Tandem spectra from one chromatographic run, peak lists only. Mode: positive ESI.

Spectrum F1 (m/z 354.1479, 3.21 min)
293.1345 ... 25
292.1502 ... 11
281.1339 ... 33
280.1241 ... 12
279.1168 ... 17
275.1236 ... 34
267.1174 ... 17
263.1225 ... 19
249.1087 ... 26
225.0935 ... 36
207.0813 ... 17
195.0703 ... 14
181.1028 ... 13
175.0933 ... 16
164.0767 ... 17
163.0920 ... 46
159.0961 ... 26
158.0895 ... 15
152.0770 ... 100
150.0621 ... 95
146.0671 ... 11
136.0825 ... 26
134.0665 ... 31
130.0710 ... 72
122.0689 ... 11
120.0864 ... 16
110.0775 ... 17
84.0885 ... 22

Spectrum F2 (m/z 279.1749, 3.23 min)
279.1773 ... 5
262.1441 ... 5
237.0392 ... 20
223.0379 ... 9
209.0455 ... 30
205.0217 ... 6
194.0521 ... 11
193.0497 ... 91
191.0788 ... 7
191.0337 ... 7
175.0397 ... 18
166.0925 ... 13
163.0802 ... 7
159.0939 ... 7
155.0856 ... 4
151.0425 ... 5
149.0676 ... 8
147.0533 ... 5
146.0673 ... 8
121.0899 ... 8
120.0877 ... 100
110.0779 ... 5
107.0562 ... 7
103.0603 ... 5
87.1081 ... 7
86.1039 ... 97
84.0880 ... 6
69.0774 ... 9

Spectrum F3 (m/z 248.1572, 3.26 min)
229.2063 ... 4
226.0991 ... 12
225.0963 ... 100
211.0789 ... 5
210.0729 ... 16
207.0861 ... 6
197.1010 ... 4
182.0784 ... 7
179.0912 ... 6
163.0455 ... 4
156.1269 ... 5
155.1242 ... 60
131.0553 ... 11
129.1454 ... 4
120.0639 ... 7
119.0562 ... 6
113.0777 ... 13
112.1190 ... 23
107.0561 ... 10
104.0684 ... 5
103.0613 ... 6
91.0620 ... 9
84.0887 ... 13

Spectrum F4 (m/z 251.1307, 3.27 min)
241.0443 ... 30
227.1015 ... 12
226.0991 ... 100
225.0954 ... 94
223.0328 ... 30
211.0769 ... 20
210.0722 ... 24
209.0465 ... 12
207.0862 ... 11
205.0221 ... 20
183.0814 ... 12
182.0773 ... 16
180.0929 ... 11
179.0894 ... 15
156.1279 ... 37
155.1238 ... 92
131.0561 ... 17
120.0633 ... 16
119.0561 ... 13
113.1221 ... 13
113.0778 ... 17
112.1190 ... 38
107.0560 ... 37
104.0672 ... 12
103.0613 ... 11
91.0611 ... 19
85.0917 ... 11
84.0882 ... 31

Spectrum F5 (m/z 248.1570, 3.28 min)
226.0992 ... 14
225.0962 ... 100
211.0795 ... 6
210.0730 ... 18
207.0863 ... 7
197.1012 ... 6
182.0781 ... 7
179.0903 ... 7
178.0821 ... 4
156.1266 ... 5
155.1239 ... 58
131.0559 ... 12
129.1450 ... 5
120.0631 ... 10
119.0559 ... 8
113.0777 ... 14
112.1189 ... 23
107.0559 ... 12
104.0691 ... 6
103.0617 ... 7
91.0615 ... 11
84.0884 ... 14

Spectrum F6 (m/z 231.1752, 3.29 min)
205.1022 ... 10
191.0409 ... 6
181.0907 ... 5
169.0786 ... 5
153.0298 ... 4
137.0651 ... 8
134.0698 ... 6
132.1057 ... 16
120.0874 ... 9
119.0955 ... 5
110.0773 ... 5
105.0760 ... 5
91.0610 ... 5
87.1033 ... 5
86.1038 ... 33
84.0885 ... 7
81.0773 ... 7
72.0893 ... 100

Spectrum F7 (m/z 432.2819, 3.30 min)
430.2480 ... 19
429.2481 ... 24
327.1523 ... 13
305.1310 ... 35
287.1227 ... 45
271.0542 ... 32
269.1098 ... 18
253.0451 ... 14
237.1265 ... 13
215.1421 ... 32
201.1276 ... 19
197.0450 ... 13
178.0644 ... 20
177.0602 ... 100
159.0923 ... 22
149.0658 ... 21
146.0649 ... 14
145.0340 ... 32
136.0833 ... 27
133.0912 ... 16
129.1095 ... 15
120.0874 ... 18
116.0773 ... 21
110.0787 ... 19
89.0679 ... 21
86.1045 ... 46
84.0889 ... 20
70.0736 ... 17

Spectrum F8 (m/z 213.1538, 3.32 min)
149.1383 ... 6
136.1267 ... 7
135.1231 ... 100
133.1066 ... 9
107.0924 ... 17
105.0760 ... 4
105.0519 ... 5
97.0723 ... 5
93.0769 ... 27
91.0622 ... 9
83.0575 ... 6
81.0778 ... 5
79.0622 ... 15

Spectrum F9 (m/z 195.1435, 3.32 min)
174.9870 ... 6
137.0646 ... 5
136.1267 ... 8
135.1231 ... 100
135.0498 ... 11
133.1047 ... 8
131.0927 ... 5
119.0677 ... 4
107.0911 ... 12
107.0558 ... 9
105.0775 ... 9
105.0516 ... 10
95.0922 ... 5
94.0815 ... 6
93.0777 ... 17
91.0616 ... 13
81.0772 ... 6
79.0626 ... 18

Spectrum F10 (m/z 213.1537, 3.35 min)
177.1321 ... 4
151.1157 ... 14
149.1396 ... 8
147.1224 ... 5
136.1275 ... 7
135.1226 ... 100
134.1118 ... 5
133.1079 ... 20
131.0949 ... 5
109.0718 ... 8
107.0924 ... 22
107.0551 ... 7
105.0772 ... 13
105.0518 ... 11
97.0724 ... 7
95.0546 ... 6
93.0778 ... 40
91.0615 ... 13
84.9691 ... 6
83.0568 ... 6
81.0776 ... 8
79.0624 ... 20

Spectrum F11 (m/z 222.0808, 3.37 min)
163.0647 ... 7
162.0610 ... 100
148.0464 ... 7
144.0501 ... 19
134.0666 ... 12
116.0562 ... 7
107.0558 ... 10

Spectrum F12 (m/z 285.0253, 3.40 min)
157.0206 ... 4
156.0175 ... 92
152.0222 ... 4
132.0196 ... 4
130.0226 ... 11
110.0666 ... 12
109.0551 ... 6
108.0514 ... 100
92.0568 ... 57

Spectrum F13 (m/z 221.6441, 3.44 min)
220.0351 ... 6
211.0528 ... 5
210.0468 ... 41
206.1217 ... 23
202.0564 ... 16
192.0382 ... 29
190.0688 ... 5
176.0727 ... 7
174.9935 ... 5
174.0284 ... 6
163.0640 ... 7
162.0607 ... 60
162.0298 ... 5
145.0359 ... 7
144.0523 ... 13
134.0655 ... 9
130.0709 ... 5
124.0824 ... 47
120.0888 ... 8
119.0909 ... 6
116.0564 ... 5
110.0680 ... 6
108.0598 ... 8
107.0561 ... 100
105.0780 ... 6
96.0871 ... 9
91.0622 ... 12
79.0622 ... 8

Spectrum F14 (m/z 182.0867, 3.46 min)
176.9865 ... 7
174.9883 ... 6
149.0632 ... 9
145.0364 ... 12
137.0839 ... 9
136.0820 ... 100
117.0660 ... 5
117.0390 ... 6
108.0872 ... 5
106.0521 ... 6
105.0517 ... 20
93.0767 ... 6
91.0626 ... 11
89.0461 ... 8
77.0482 ... 7

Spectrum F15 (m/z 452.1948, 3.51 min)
452.1945 ... 100
434.1831 ... 3
427.2062 ... 4
412.1164 ... 3
394.1525 ... 4
376.1427 ... 5
318.1022 ... 6
300.1931 ... 9
299.1872 ... 59
274.1758 ... 2
273.1705 ... 18
260.0597 ... 15
239.1814 ... 9
215.1312 ... 8
188.0400 ... 12
177.0602 ... 2
174.0258 ... 5
157.9947 ... 9
156.0846 ... 3
149.0666 ... 3
148.0122 ... 5
147.1205 ... 3
129.1107 ... 3
126.0980 ... 3
120.0873 ... 5
116.0778 ... 2
110.0779 ... 3
86.1034 ... 3

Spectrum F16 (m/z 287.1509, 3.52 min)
287.1498 ... 100
285.1674 ... 3
285.1382 ... 4
271.1521 ... 6
229.0769 ... 3
216.1340 ... 5
215.1310 ... 79
177.0599 ... 5
158.0170 ... 4
156.0185 ... 31
154.0164 ... 5
152.0228 ... 7
145.1056 ... 4
133.1061 ... 4
130.0722 ... 4
119.0935 ... 5
110.0688 ... 4
108.0508 ... 30
107.0932 ... 4
107.0540 ... 4
92.0571 ... 23
91.0597 ... 6
80.0570 ... 3
70.0745 ... 3

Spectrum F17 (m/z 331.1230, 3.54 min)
295.1009 ... 7
280.0748 ... 5
259.1196 ... 19
225.0975 ... 7
177.0593 ... 7
170.0874 ... 9
165.0600 ... 12
162.0723 ... 5
161.0665 ... 29
152.0767 ... 24
150.0677 ... 8
149.0659 ... 100
145.1086 ... 5
137.0662 ... 7
133.1088 ... 4
124.0825 ... 4
123.0505 ... 37
121.0715 ... 8

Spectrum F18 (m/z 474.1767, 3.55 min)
474.1773 ... 100
472.2838 ... 55
456.2604 ... 10
455.2578 ... 37
324.2298 ... 5
307.2060 ... 8
306.2227 ... 5
294.2216 ... 4
277.1955 ... 9
276.2120 ... 3
250.1495 ... 16
237.1360 ... 5
236.1332 ... 34
235.1494 ... 6
207.1272 ... 12
206.1228 ... 83
205.1394 ... 5
187.1498 ... 4
149.0658 ... 5
137.0658 ... 17
107.0568 ... 7
86.1039 ... 4
72.0895 ... 5

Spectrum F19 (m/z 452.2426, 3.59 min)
377.1831 ... 5
365.1405 ... 5
347.1330 ... 5
259.1702 ... 21
241.1596 ... 5
239.1815 ... 6
213.1654 ... 6
156.0729 ... 8
147.0895 ... 8
146.0874 ... 100
100.0828 ... 33
86.1039 ... 9

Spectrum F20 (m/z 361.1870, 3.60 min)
361.1866 ... 65
290.1696 ... 11
289.1669 ... 100

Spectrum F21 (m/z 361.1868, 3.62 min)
361.1863 ... 77
290.1693 ... 10
289.1664 ... 100

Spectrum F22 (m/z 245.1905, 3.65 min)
225.0872 ... 5
220.0327 ... 12
205.0189 ... 4
203.0629 ... 4
185.1327 ... 5
167.0923 ... 5
162.0598 ... 7
155.1241 ... 4
145.1082 ... 6
143.0918 ... 5
137.0633 ... 5
135.1235 ... 6
133.1074 ... 7
132.1055 ... 6
131.0929 ... 7
128.0704 ... 6
117.0774 ... 5
109.1086 ... 5
107.0913 ... 15
105.0764 ... 7
103.0613 ... 6
95.0927 ... 5
93.0793 ... 5
91.0619 ... 9
86.1040 ... 100
84.0859 ... 7
81.0764 ... 5
69.0792 ... 7

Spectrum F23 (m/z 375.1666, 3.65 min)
375.1666 ... 71
373.2603 ... 6
317.1591 ... 8
304.1482 ... 9
303.1454 ... 100
245.1401 ... 6
216.1302 ... 5
208.0676 ... 5
188.0751 ... 4
185.1718 ... 8
167.0959 ... 5
166.0912 ... 5
145.1086 ... 4
131.0930 ... 4
120.0873 ... 9
107.0919 ... 4
86.1041 ... 13
84.0890 ... 5

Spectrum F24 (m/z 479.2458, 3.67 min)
479.2466 ... 35
407.2289 ... 10
355.2359 ... 5
354.2313 ... 25
264.1468 ... 5
263.1436 ... 32
221.1318 ... 6
215.1442 ... 31
193.1277 ... 11
188.1523 ... 9
187.1497 ... 100
175.1180 ... 9
157.1065 ... 5
147.1230 ... 10
144.1083 ... 5
126.0280 ... 11
120.0874 ... 33
116.0775 ... 27
86.1034 ... 6

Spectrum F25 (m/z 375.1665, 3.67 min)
375.1662 ... 55
373.2572 ... 5
334.1028 ... 5
317.1587 ... 8
304.1495 ... 14
303.1454 ... 100
263.1418 ... 5
256.0524 ... 4
245.1435 ... 6
217.1373 ... 5
188.0772 ... 8
185.1705 ... 8
166.0938 ... 6
164.0785 ... 4
149.1012 ... 5
147.0849 ... 4
146.0663 ... 4
130.0707 ... 5
121.0894 ... 4
120.0870 ... 27
86.1034 ... 15

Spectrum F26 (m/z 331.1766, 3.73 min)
331.1765 ... 93
260.1606 ... 10
259.1560 ... 100

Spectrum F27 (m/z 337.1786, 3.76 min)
182.0867 ... 24
165.0780 ... 5
164.0765 ... 100
136.0821 ... 34
126.0971 ... 5
124.0818 ... 11

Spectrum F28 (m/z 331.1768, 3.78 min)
331.1771 ... 94
287.2034 ... 6
269.1946 ... 10
260.1588 ... 8
259.1559 ... 100
251.1843 ... 6
241.1998 ... 5

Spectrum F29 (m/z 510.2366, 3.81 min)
510.2371 ... 100
508.2346 ... 3
507.2744 ... 3
435.1870 ... 4
434.1861 ... 13
394.1506 ... 2
388.1631 ... 3
376.1443 ... 11
358.2327 ... 9
357.2289 ... 44
357.1865 ... 4
332.2195 ... 3
331.2136 ... 14
318.1018 ... 8
281.1759 ... 4
274.1769 ... 4
273.1709 ... 17
260.0611 ... 21
215.1308 ... 12
188.0408 ... 11
184.0778 ... 4
182.0910 ... 2
174.0261 ... 3
157.9937 ... 7
148.0103 ... 3
136.0815 ... 4
120.0883 ... 3
110.0779 ... 3

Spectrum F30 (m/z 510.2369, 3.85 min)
510.2369 ... 100
507.2531 ... 3
452.1909 ... 4
435.1790 ... 3
434.1853 ... 11
394.1535 ... 4
376.1463 ... 11
358.2320 ... 10
357.2259 ... 41
332.2146 ... 3
331.2131 ... 17
318.1020 ... 6
313.2021 ... 4
281.1783 ... 4
274.1750 ... 4
273.1720 ... 21
260.0623 ... 17
255.1616 ... 3
216.1351 ... 3
215.1304 ... 18
188.0415 ... 15
174.0249 ... 3
157.9945 ... 7
156.0823 ... 4
136.0832 ... 3
120.0880 ... 7
110.0799 ... 4
86.1043 ... 3

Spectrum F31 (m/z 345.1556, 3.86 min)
345.1561 ... 100
343.2119 ... 6
327.1013 ... 6
309.0918 ... 6
299.1049 ... 10
287.1522 ... 16
274.1387 ... 7
273.1350 ... 97
215.1259 ... 4
162.0633 ... 4
159.1218 ... 4
157.1056 ... 6
147.1232 ... 10
145.1085 ... 7
133.1080 ... 5
131.0896 ... 4
120.0885 ... 4
95.0940 ... 5

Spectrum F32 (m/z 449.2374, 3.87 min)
449.2388 ... 87
379.2261 ... 5
378.2221 ... 15
377.2170 ... 100
159.0979 ... 7
156.0831 ... 5
146.0905 ... 4
120.0887 ... 10
110.0778 ... 5

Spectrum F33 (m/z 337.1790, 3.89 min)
182.0861 ... 14
181.1043 ... 7
165.0793 ... 7
164.0768 ... 100
138.0985 ... 5
136.0822 ... 30
124.0823 ... 13

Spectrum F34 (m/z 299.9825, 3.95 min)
281.0101 ... 26
245.9987 ... 4
245.0024 ... 7
243.9997 ... 82
237.0005 ... 7
236.0076 ... 14
235.0036 ... 100
226.9920 ... 6
225.9893 ... 72
207.9794 ... 42
203.0335 ... 9
196.0114 ... 7
193.9780 ... 31
189.9691 ... 24
178.0213 ... 4
177.0169 ... 46

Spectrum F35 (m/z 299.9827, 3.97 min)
292.9765 ... 4
281.0085 ... 26
262.0113 ... 5
245.9954 ... 4
245.0020 ... 8
243.9999 ... 78
236.9999 ... 8
236.0089 ... 13
235.0039 ... 100
226.9919 ... 5
225.9895 ... 72
207.9790 ... 42
203.0320 ... 8
196.0122 ... 7
193.9780 ... 29
189.9689 ... 24
178.0188 ... 4
177.0173 ... 39

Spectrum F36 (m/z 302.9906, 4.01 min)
283.0047 ... 12
281.0100 ... 19
245.9965 ... 22
244.9997 ... 19
243.9998 ... 100
237.0045 ... 21
236.0062 ... 63
235.0037 ... 92
227.9845 ... 11
226.9941 ... 21
225.9883 ... 96
209.9762 ... 9
208.9818 ... 15
207.9796 ... 78
195.9760 ... 10
194.9812 ... 18
193.9800 ... 34
189.9694 ... 21
180.1074 ... 13
179.0128 ... 9
178.0227 ... 11
177.0177 ... 63
171.0871 ... 9
158.0681 ... 8
147.1233 ... 9
147.0862 ... 10
121.1067 ... 9
91.0633 ... 8

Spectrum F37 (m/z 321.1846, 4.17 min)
275.1790 ... 4
233.1682 ... 6
196.1015 ... 21
195.0890 ... 5
194.0863 ... 53
179.0949 ... 4
178.0919 ... 35
176.0754 ... 14
169.1107 ... 5
168.1079 ... 55
166.0924 ... 50
151.0993 ... 8
150.0974 ... 88
149.0862 ... 13
148.0819 ... 100
136.0817 ... 71
135.0734 ... 7
134.1013 ... 4
134.0662 ... 24
132.0874 ... 5
126.0976 ... 25
124.0820 ... 5
122.1029 ... 4
109.0920 ... 4
108.0874 ... 64
106.0716 ... 9
83.0935 ... 15

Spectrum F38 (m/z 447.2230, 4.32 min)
447.2240 ... 100
389.2222 ... 6
376.2056 ... 16
375.2024 ... 91
369.0704 ... 4
317.1964 ... 6
317.1573 ... 5
267.1734 ... 9
250.1491 ... 15
156.0838 ... 4
137.0656 ... 12

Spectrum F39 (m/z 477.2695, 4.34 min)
477.2692 ... 100
406.2532 ... 17
405.2493 ... 79
369.1985 ... 4
351.1898 ... 6

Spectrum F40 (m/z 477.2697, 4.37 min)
477.2693 ... 100
406.2535 ... 17
405.2492 ... 74
369.1974 ... 4
351.1888 ... 4

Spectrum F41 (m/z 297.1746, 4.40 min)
286.1664 ... 19
285.1645 ... 100
283.1463 ... 23
271.1536 ... 44
270.1429 ... 25
269.1341 ... 35
253.1962 ... 14
239.1577 ... 15
226.1478 ... 11
225.1448 ... 35
212.1358 ... 35
211.1269 ... 55
210.1226 ... 12
180.1078 ... 15
178.0926 ... 14
164.0760 ... 35
161.0537 ... 11
159.1249 ... 17
147.1241 ... 11
136.0834 ... 31
126.0962 ... 26
125.0901 ... 46
124.0821 ... 73
119.0940 ... 12
110.0681 ... 32
96.0854 ... 15
83.0932 ... 29
79.0628 ... 13

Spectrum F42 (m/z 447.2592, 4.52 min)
447.2598 ... 81
376.2416 ... 21
375.2382 ... 100
140.1139 ... 5
124.0816 ... 5

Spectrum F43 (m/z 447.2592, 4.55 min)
447.2594 ... 89
376.2408 ... 19
375.2387 ... 100
253.1978 ... 4
124.0819 ... 6

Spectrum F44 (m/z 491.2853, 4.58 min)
491.2849 ... 100
489.3227 ... 7
420.2693 ... 17
419.2647 ... 65
369.1958 ... 6
351.1885 ... 6
330.2117 ... 3

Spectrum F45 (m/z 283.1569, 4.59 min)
281.0070 ... 13
237.0017 ... 10
236.0083 ... 11
235.0050 ... 100
203.0316 ... 4
193.9774 ... 15
177.0170 ... 33
135.1273 ... 4

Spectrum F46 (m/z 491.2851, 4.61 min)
491.2852 ... 100
489.3191 ... 4
420.2683 ... 16
419.2651 ... 83
369.2000 ... 4
351.1872 ... 4

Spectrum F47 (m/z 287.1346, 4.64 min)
278.0452 ... 7
254.0070 ... 8
218.0084 ... 12
203.1075 ... 24
199.9954 ... 90
181.9851 ... 100
175.0764 ... 12
171.0836 ... 7
163.9736 ... 34
162.1182 ... 40
162.0636 ... 6
161.1388 ... 8
159.1199 ... 6
157.1103 ... 8
149.1369 ... 6
149.0597 ... 6
148.0525 ... 9
147.1256 ... 11
145.1097 ... 12
144.1093 ... 18
136.0576 ... 8
135.1199 ... 11
133.1078 ... 9
131.0937 ... 8
107.0910 ... 10
105.0766 ... 8
103.0460 ... 12
85.0366 ... 53

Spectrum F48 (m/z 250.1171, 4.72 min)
250.1176 ... 5
194.0556 ... 9
183.0564 ... 7
182.0553 ... 100
167.0311 ... 7
165.0284 ... 14
134.0522 ... 43

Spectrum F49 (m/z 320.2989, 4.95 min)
320.2990 ... 100
258.1534 ... 3
229.2413 ... 14
228.2374 ... 73
228.2048 ... 6
131.0937 ... 3
109.1063 ... 4
95.0926 ... 4
92.0652 ... 6
91.0620 ... 69
81.0777 ... 4

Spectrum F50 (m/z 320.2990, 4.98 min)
320.2986 ... 100
229.2383 ... 8
228.2363 ... 81
228.2045 ... 6
212.2380 ... 5
166.0922 ... 4
147.1205 ... 4
145.1071 ... 5
121.1104 ... 6
107.0912 ... 5
95.0953 ... 6
92.0661 ... 7
91.0618 ... 65

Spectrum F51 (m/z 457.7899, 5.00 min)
447.2463 ... 9
431.2657 ... 12
429.2367 ... 6
413.2534 ... 4
390.2567 ... 9
389.2535 ... 100
355.2660 ... 14
351.1850 ... 4
339.1369 ... 6
337.1261 ... 6
333.1753 ... 4
203.1444 ... 4
161.1378 ... 7
159.1237 ... 11
150.1066 ... 6
149.1020 ... 23
147.1234 ... 6
145.1070 ... 6
131.0779 ... 5
121.1066 ... 5
107.0932 ... 5
95.0934 ... 6
93.0769 ... 5

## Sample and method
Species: Mus musculus
Acquired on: impact
Material: feces
Latitude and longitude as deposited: 32.84 N, 117.26 W
Extract: 50% methanol
Treatment: Trypanosoma cruzi infection (CL+Luc)
Health: Chagas disease (infected)
Infection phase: post
Method: LC-MS C18 positive ESI, maXis Impact
Time: day 14 post-infection
